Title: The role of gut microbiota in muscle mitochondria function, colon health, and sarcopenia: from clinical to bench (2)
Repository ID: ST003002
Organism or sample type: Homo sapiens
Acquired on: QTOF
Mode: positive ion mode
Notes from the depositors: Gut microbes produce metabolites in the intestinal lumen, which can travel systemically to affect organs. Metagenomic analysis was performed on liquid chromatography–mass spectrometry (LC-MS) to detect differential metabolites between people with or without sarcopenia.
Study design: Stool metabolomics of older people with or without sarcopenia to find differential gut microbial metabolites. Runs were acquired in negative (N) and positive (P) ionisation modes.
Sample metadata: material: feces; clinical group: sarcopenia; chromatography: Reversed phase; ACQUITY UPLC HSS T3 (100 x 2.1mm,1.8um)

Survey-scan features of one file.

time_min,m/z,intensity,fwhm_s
4.93,387.189,1.4e4,3
4.93,355.162,4.0e3,3
4.93,210.112,3.9e3,3
4.93,751.386,2.8e3,2
4.93,209.104,2.6e3,3
4.93,301.154,2.3e3,3
4.93,403.162,1.4e3,3
4.94,336.253,1.5e3,6
4.98,607.311,1.4e3,12
5.04,621.327,1.1e4,9
5.08,333.181,2.1e3,3
5.10,381.310,1.7e3,3
5.15,307.096,5.9e4,3
5.15,243.134,1.2e4,3
5.15,329.077,3.7e3,3
5.15,306.092,1.5e3,3
5.16,349.176,2.3e3,4
5.20,333.181,3.3e3,3
5.20,387.188,1.5e3,3
5.32,377.280,1.6e3,3
5.34,246.243,8.6e3,3
5.34,195.039,1.7e3,3
5.43,290.269,2.4e3,3
5.46,478.298,3.2e3,3
5.55,395.290,2.2e3,5
5.59,278.175,1.2e4,3
5.59,379.295,2.7e3,3
5.59,276.159,4.5e3,3
5.64,128.026,3.5e3,4
5.64,427.266,2.2e3,5
5.67,716.319,2.7e3,4
5.70,398.342,1.0e5,3
5.70,379.296,3.0e4,4
5.74,383.327,4.6e3,3
5.76,335.160,2.4e3,6
5.76,365.171,2.1e3,3
5.79,361.285,4.7e3,4
5.79,244.191,2.3e3,3
5.80,226.180,4.4e3,3
5.80,266.173,3.1e3,3
5.83,382.154,3.8e3,3
5.88,353.230,2.3e3,6
5.88,482.228,1.4e3,4
5.99,331.165,3.0e3,3
6.02,466.316,1.3e4,2
6.02,448.305,3.8e3,2
6.02,488.297,3.1e3,3
6.02,931.622,2.2e3,2
6.02,430.295,2.2e3,2
6.02,412.284,1.4e3,3
6.03,273.123,1.6e3,3
6.03,416.352,1.6e3,4
6.06,363.191,3.1e3,3
6.08,381.310,2.0e3,6
6.12,256.964,1.7e3,137
6.13,301.155,7.0e3,3
6.14,363.191,2.9e3,3
6.15,333.181,3.2e4,3
6.17,300.159,2.6e3,3
6.22,334.184,4.1e3,7
6.22,243.099,1.9e3,5
6.23,227.126,1.3e5,5
6.23,87.044,5.7e4,5
6.23,205.143,1.5e4,5
6.23,303.111,1.9e3,4
6.25,302.174,1.6e3,3
6.31,274.275,1.5e5,3
6.36,230.248,1.4e3,3
6.38,318.301,4.7e4,3
6.43,362.326,4.0e3,4
6.44,589.301,1.3e4,6
6.49,418.212,1.8e3,4
6.50,591.315,2.6e3,8
6.64,228.196,1.2e4,7
6.64,250.178,7.0e3,7
6.86,185.115,2.9e3,78
6.87,292.235,3.8e4,3
6.87,291.229,1.5e3,3
6.89,839.562,3.2e3,2
6.89,834.607,2.2e3,2
6.89,355.263,1.6e3,3
6.90,817.582,3.1e4,2
6.90,426.321,6.5e3,3
6.90,373.274,2.2e3,3
6.91,319.190,3.5e3,3
6.92,655.275,2.7e3,3
6.96,472.302,1.7e3,3
6.97,432.311,4.5e3,3
6.97,414.300,3.3e3,3
7.16,591.317,2.7e4,3
7.16,450.321,3.1e3,3
7.22,413.266,5.4e3,3
7.22,391.284,4.2e3,3
7.22,803.540,1.6e3,3
7.24,302.306,5.5e4,3
7.28,346.332,9.0e3,3
7.30,300.290,2.0e3,4
7.34,288.290,1.9e3,4
7.35,415.212,7.7e3,3
7.35,437.192,2.2e3,3
7.36,337.235,2.4e3,3
7.36,315.253,2.0e3,3
7.36,297.242,1.6e3,3
7.37,180.978,1.5e3,84
7.42,286.144,3.4e3,3
7.44,585.270,2.5e3,4
7.44,587.284,1.6e3,3
7.46,357.279,4.3e3,3
7.49,581.238,2.4e3,4
7.56,300.290,4.4e3,5
7.57,393.287,1.5e5,3
7.57,376.260,5.5e4,3
7.57,398.242,4.7e4,3
7.57,773.493,1.1e4,2
7.57,414.215,2.5e3,3
7.57,282.279,1.7e3,4
7.57,675.541,1.6e3,3
7.58,751.510,2.2e3,2
7.65,355.263,5.4e3,4
7.65,803.544,1.6e5,3
7.65,391.285,9.4e4,3
7.65,798.587,2.6e4,3
7.65,413.267,2.4e4,4
7.65,888.520,1.6e4,3
7.65,373.274,1.4e4,3
7.65,819.514,5.8e3,3
7.65,429.240,3.9e3,3
7.65,408.310,2.0e3,3
7.65,498.243,1.4e3,3
7.70,827.467,1.8e3,2
7.72,415.212,1.2e5,3
7.72,432.239,7.6e4,3
7.72,437.194,2.9e4,4
7.73,453.167,1.1e4,3
7.73,119.085,6.3e3,4
7.73,281.139,3.1e3,4
7.73,851.395,2.8e3,2
7.73,135.081,2.0e3,4
7.74,460.269,1.7e3,4
7.79,799.511,8.8e3,2
7.79,406.295,5.6e3,3
7.79,411.250,2.7e3,3
7.79,389.269,1.9e3,3
7.82,302.305,1.9e3,13
7.91,227.126,4.9e3,35
7.92,185.115,2.7e3,35
7.93,209.154,1.6e3,3
7.95,180.978,1.7e3,36
7.95,415.212,1.0e4,3
7.95,437.194,5.0e3,3
7.99,440.277,8.4e3,4
7.99,462.259,2.4e3,5
8.09,437.193,1.9e3,4
8.09,415.212,4.4e3,4
8.11,277.180,1.6e3,3
8.12,357.279,2.2e3,2
8.15,440.277,1.1e4,3
8.15,462.259,3.1e3,3
8.20,330.337,1.5e4,4
8.24,374.363,5.5e3,4
8.24,297.242,1.5e3,28
8.27,892.550,3.3e3,4
8.27,500.259,1.9e3,5
8.28,865.530,3.5e3,4
8.29,807.576,2.2e5,3
8.29,785.594,2.2e5,3
8.29,357.279,3.1e4,4
8.29,431.256,9.7e3,3
8.29,415.282,8.3e3,3
8.29,823.545,7.4e3,3
8.30,767.580,2.5e3,4
8.33,805.557,5.0e3,2
8.33,783.575,1.7e3,2
8.34,413.266,9.2e3,3
8.34,429.240,2.7e3,3
8.34,408.311,7.9e3,3
8.34,852.623,1.9e3,3
8.34,503.370,1.5e3,8
8.35,438.352,5.8e3,3
8.35,460.333,2.8e3,3
8.36,420.341,1.0e4,4
8.36,875.694,4.4e3,2
8.36,876.699,4.0e3,2
8.36,419.335,4.0e3,4
8.40,297.242,1.8e3,50
8.40,468.368,1.8e3,3
8.41,427.356,1.4e3,4
8.46,87.044,2.2e3,82
8.49,468.368,2.1e3,3
8.49,454.293,1.9e3,3
8.50,531.329,5.3e3,3
8.50,473.326,3.2e3,3
8.54,319.224,1.5e3,71
8.59,98.975,6.5e3,46
8.59,541.280,3.2e3,6
8.64,223.169,2.2e4,3
8.68,454.293,2.1e4,3
8.68,476.274,5.1e3,4
8.74,400.342,2.3e3,7
8.75,517.349,5.0e3,5
8.76,459.346,3.2e3,4
8.76,441.336,2.8e3,8
8.81,279.232,1.5e3,72
8.82,501.354,1.5e3,14
8.84,340.190,1.4e3,3
8.90,227.126,5.2e3,80
8.93,515.334,1.0e4,3
8.93,457.331,3.6e3,3
8.93,475.341,3.2e3,4
8.98,426.357,6.6e3,7
9.00,367.284,5.3e3,7
9.02,389.266,2.8e3,6
9.06,427.360,1.8e3,9
9.11,571.280,3.0e3,3
9.16,373.274,1.8e3,3
9.18,425.341,6.9e3,8
9.22,443.352,1.5e4,6
9.25,383.279,2.2e3,4
9.26,461.362,1.8e3,7
9.27,501.355,2.2e4,7
9.32,185.115,3.0e3,61
9.36,510.355,2.7e3,4
9.42,344.222,5.7e3,3
9.45,353.269,6.1e3,4
9.45,335.258,2.4e3,4
9.46,375.250,5.3e3,3
9.51,501.355,3.1e3,6
9.56,411.362,1.1e4,7
9.56,487.375,3.9e3,7
9.62,429.373,2.3e3,7
9.62,149.096,1.5e3,7
9.63,309.206,1.6e3,3
9.72,517.348,1.9e3,7
9.72,487.374,1.7e3,5
9.74,399.287,1.2e4,2
9.74,359.294,4.1e3,3
9.76,515.326,5.5e3,3
9.77,428.371,1.6e3,12
9.81,475.343,7.5e4,5
9.81,457.331,2.2e4,5
9.81,439.321,4.8e3,5
9.82,459.346,1.9e4,3
9.82,441.336,5.6e3,4
9.82,411.362,4.4e3,4
9.82,165.091,4.2e3,4
9.82,149.096,1.5e3,6
9.83,499.338,4.6e3,4
9.84,498.331,4.7e3,5
9.85,283.263,4.1e3,3
9.86,553.280,3.3e3,3
9.87,429.373,2.0e3,7
9.88,427.357,2.7e3,4
9.88,349.274,2.2e3,7
9.91,457.292,3.0e3,3
9.91,501.354,2.7e3,3
9.93,324.290,6.7e3,3
9.96,87.044,1.7e3,18
9.96,590.308,1.6e3,4
9.97,553.281,7.1e3,3
9.97,227.126,3.9e3,46
10.04,185.115,2.4e3,47
10.05,600.467,1.5e3,8
10.07,461.362,1.1e4,8
10.09,321.240,6.5e3,3
10.09,299.258,2.2e3,3
10.09,281.247,2.0e3,3
10.09,343.222,1.8e3,4
10.10,556.441,2.1e3,7
10.10,455.333,1.4e3,6
10.11,590.309,2.8e3,4
10.12,384.253,3.0e3,3
10.12,512.415,2.1e3,7
10.15,468.389,2.4e3,6
10.16,385.308,1.5e3,3
10.16,425.342,3.7e4,5
10.16,424.363,2.0e3,7
10.16,429.319,1.5e3,7
10.18,427.357,1.8e4,5
10.21,501.354,3.0e3,5
10.21,484.352,3.1e3,5
10.21,485.358,1.8e3,6
10.22,443.353,8.0e4,5
10.22,445.368,4.6e4,3
10.22,165.091,1.6e4,6
10.22,462.369,1.1e4,6
10.27,415.284,1.9e3,3
10.34,280.263,1.8e3,3
10.36,425.342,2.1e4,4
10.37,427.356,7.0e3,3
10.40,300.290,3.2e3,3
10.40,459.346,3.0e3,9
10.43,600.416,1.7e3,10
10.45,441.336,2.0e3,8
10.47,550.257,1.5e4,3
10.56,381.300,1.7e3,9
10.60,658.509,1.8e3,9
10.61,352.321,1.5e3,5
10.64,614.483,2.8e3,9
10.65,618.427,2.0e3,4
10.65,326.305,2.2e3,3
10.68,570.457,4.7e3,9
10.71,526.431,5.6e3,8
10.71,399.307,1.6e3,10
10.72,538.386,4.9e3,14
10.73,482.405,6.1e3,8
10.73,487.360,2.2e3,8
10.75,438.379,4.7e3,9
10.75,461.363,2.5e4,4
10.75,443.346,5.4e3,8
10.75,425.341,3.1e3,4
10.76,445.367,2.9e3,6
10.77,427.356,1.6e3,5
10.78,367.284,1.5e3,4
10.79,394.353,3.0e3,9
10.80,417.300,3.5e4,3
10.83,256.264,2.1e3,3
10.85,551.264,4.2e3,3
10.89,600.417,1.3e4,3
10.89,599.408,1.4e3,3
10.94,461.362,4.3e3,5
11.04,600.416,4.5e3,3
11.04,282.279,1.8e4,3
11.06,499.339,3.6e3,3
11.07,459.347,8.8e3,3
11.14,584.472,1.7e3,12
11.16,417.300,6.9e3,6
11.16,563.264,1.4e3,3
11.17,540.447,2.3e3,11
11.19,452.394,2.2e3,11
11.20,297.279,1.8e3,4
11.21,461.362,7.6e3,3
11.23,536.279,4.4e4,2
11.23,535.270,4.5e3,3
11.23,608.286,3.9e3,3
11.23,552.272,2.8e3,3
11.23,553.279,2.7e3,3
11.23,569.275,1.4e3,4
11.28,457.338,2.5e3,2
11.28,496.420,2.3e3,11
11.28,600.416,1.6e3,5
11.32,408.368,1.4e3,12
11.35,447.347,3.1e3,5
11.35,335.256,2.2e3,3
11.35,469.328,1.6e3,6
11.36,313.274,2.5e3,4
11.46,328.321,1.6e3,3
11.47,593.275,1.0e4,3
11.53,165.091,2.6e3,4
11.54,427.358,8.7e4,4
11.54,485.360,3.4e4,4
11.54,445.368,1.9e4,4
11.59,338.342,2.3e3,4
11.70,334.310,3.2e3,3
11.78,459.347,4.7e4,6
12.06,185.115,2.4e3,8
12.07,227.126,3.7e3,4
12.07,107.967,1.5e3,3
12.09,104.108,6.0e3,3
12.10,268.999,2.5e4,2
12.10,104.993,1.5e4,3
12.10,186.995,8.1e3,2
12.10,433.004,5.6e3,2
12.10,351.001,5.0e3,2
12.10,515.007,4.0e3,2
12.11,284.972,6.1e3,2
12.12,344.984,3.2e3,2
12.12,262.981,5.0e3,2
12.12,247.004,1.7e3,2
12.13,180.978,6.2e3,15
12.13,420.970,3.1e3,2
12.13,322.990,2.5e3,2
12.14,240.987,5.2e3,3
12.14,124.024,3.1e3,3
12.15,338.968,1.1e4,8
12.15,398.975,1.7e3,3
12.16,140.002,1.2e4,8
12.16,496.956,4.3e3,5
12.16,297.991,2.5e3,4
12.16,158.997,1.5e3,7
12.17,256.965,6.6e4,3
12.17,98.976,4.4e4,8
12.17,414.954,1.8e4,3
12.17,572.942,6.6e3,3
12.17,157.018,3.6e3,8
12.17,730.930,1.5e3,3
12.17,260.957,1.5e3,5
12.17,654.943,1.5e3,4
12.17,274.937,3.3e3,5
12.18,157.974,4.1e3,8
12.32,185.115,3.2e3,20
12.43,163.133,1.5e3,17
12.48,256.964,1.9e3,9
12.49,180.978,1.6e3,9
12.81,177.948,1.8e3,25
13.09,103.956,5.4e3,51
13.12,105.954,2.3e3,46
